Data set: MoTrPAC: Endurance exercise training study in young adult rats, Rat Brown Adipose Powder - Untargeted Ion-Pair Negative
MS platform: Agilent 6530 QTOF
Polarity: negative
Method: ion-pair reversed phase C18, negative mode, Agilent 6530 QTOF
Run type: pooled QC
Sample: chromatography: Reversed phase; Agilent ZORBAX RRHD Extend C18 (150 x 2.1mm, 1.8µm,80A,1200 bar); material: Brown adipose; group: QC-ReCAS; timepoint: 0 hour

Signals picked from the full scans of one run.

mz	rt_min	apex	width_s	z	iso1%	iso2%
592.362	15.55	2.3e3	8	1	40	-
739.342	15.55	2.2e3	4	-	-	-
560.331	15.55	2.2e3	11	-	-	-
623.341	15.55	1.9e3	5	-	-	-
521.262	15.57	8.7e3	6	1	26	-
606.238	15.57	6.3e3	6	-	-	-
691.216	15.57	4.6e3	6	1	43	-
776.195	15.57	4.2e3	6	-	-	-
946.149	15.57	3.2e3	5	-	-	-
861.170	15.57	3.1e3	6	-	-	-
518.288	15.57	1.8e3	4	-	-	-
316.921	15.58	5.6e3	31	-	-	-
467.240	15.58	4.9e3	5	1	35	-
538.351	15.58	4.1e3	7	1	40	-
798.565	15.58	3.6e3	5	-	-	-
725.391	15.58	3.5e3	7	-	-	-
796.259	15.58	2.0e3	7	-	-	-
470.214	15.60	8.0e3	5	-	-	-
485.145	15.60	6.5e3	5	1	25	-
473.190	15.60	5.5e3	5	-	-	-
824.587	15.60	2.8e3	6	1	61	-
482.170	15.60	2.0e3	4	-	-	-
939.522	15.60	1.9e3	11	-	-	-
665.095	15.60	1.9e3	34	-	-	-
609.353	15.62	7.1e3	6	1	36	-
609.278	15.62	6.3e3	5	1	31	-
631.260	15.62	4.8e3	5	-	-	-
466.296	15.62	4.7e3	6	1	48	-
737.487	15.62	3.9e3	4	1	44	-
606.377	15.62	3.1e3	6	-	-	-
812.585	15.62	2.9e3	4	-	-	-
464.291	15.62	2.7e3	4	-	-	-
520.314	15.62	2.5e3	7	-	-	-
886.194	15.62	2.0e3	5	-	-	-
682.395	15.63	3.9e3	6	1	31	-
716.238	15.63	3.5e3	5	-	-	-
699.386	15.63	2.7e3	5	-	-	-
801.216	15.63	2.6e3	4	-	-	-
546.284	15.63	2.3e3	13	-	-	-
457.319	15.63	2.1e3	6	-	-	-
694.330	15.63	2.0e3	4	-	-	-
923.526	15.63	1.9e3	33	1	75	-
971.172	15.63	1.9e3	4	-	-	-
826.271	15.65	6.8e3	7	1	40	-
547.278	15.65	6.3e3	6	1	32	-
656.316	15.65	6.2e3	7	1	35	-
723.375	15.65	5.6e3	6	1	42	-
911.248	15.65	5.1e3	7	1	35	-
996.225	15.65	4.3e3	6	1	34	-
741.293	15.65	4.2e3	7	1	52	-
650.369	15.65	3.5e3	10	1	43	-
717.234	15.65	3.4e3	7	-	-	-
972.166	15.65	2.5e3	6	-	-	-
636.383	15.65	2.5e3	9	1	55	-
800.580	15.65	2.5e3	10	-	-	-
774.566	15.67	5.6e3	6	1	37	-
632.257	15.67	3.6e3	8	-	-	-
802.211	15.67	3.1e3	7	-	-	-
1081.203	15.67	3.0e3	7	1	41	-
458.170	15.67	3.0e3	8	-	-	-
1166.181	15.67	2.9e3	6	-	-	-
870.577	15.67	2.5e3	4	1	46	-
887.190	15.67	2.4e3	7	-	-	-
873.557	15.67	1.9e3	4	-	-	-
748.436	15.68	6.0e3	5	1	55	-
965.681	15.68	5.3e3	5	1	74	20
745.460	15.68	4.2e3	5	1	58	-
528.218	15.68	4.1e3	6	-	-	-
680.298	15.68	3.4e3	7	-	-	-
534.166	15.68	3.1e3	6	-	-	-
751.412	15.68	3.0e3	6	1	60	-
739.418	15.68	2.8e3	6	1	37	-
678.393	15.68	2.7e3	7	1	46	-
543.440	15.68	2.6e3	6	-	-	-
560.338	15.68	2.4e3	8	-	-	-
521.457	15.68	2.3e3	5	-	-	-
968.657	15.68	2.0e3	4	1	74	-
616.170	15.68	1.9e3	5	-	-	-
833.415	15.68	1.9e3	5	-	-	-
765.275	15.68	1.9e3	5	-	-	-
609.526	15.70	6.0e3	7	-	-	-
531.191	15.70	5.1e3	6	-	-	-
379.158	15.70	4.0e3	6	-	-	-
525.243	15.70	2.6e3	7	-	-	-
1038.019	15.70	2.6e3	25	-	-	-
422.176	15.70	2.3e3	6	-	-	-
347.221	15.70	1.9e3	6	-	-	-
947.866	15.70	1.8e3	6	1	93	-
868.064	15.72	3.3e3	13	-	-	-
323.221	15.72	2.4e3	5	-	-	-
749.388	15.72	2.0e3	10	-	-	-
580.117	15.73	2.0e3	33	-	-	-
648.355	15.75	4.0e3	6	1	28	-
798.275	15.75	2.6e3	7	-	-	-
713.298	15.75	2.3e3	7	-	-	-
883.254	15.75	2.3e3	6	-	-	-
387.286	15.75	1.9e3	5	-	-	-
681.487	15.77	6.2e3	4	1	59	-
540.367	15.77	5.9e3	7	1	36	-
706.312	15.77	3.9e3	6	1	34	-
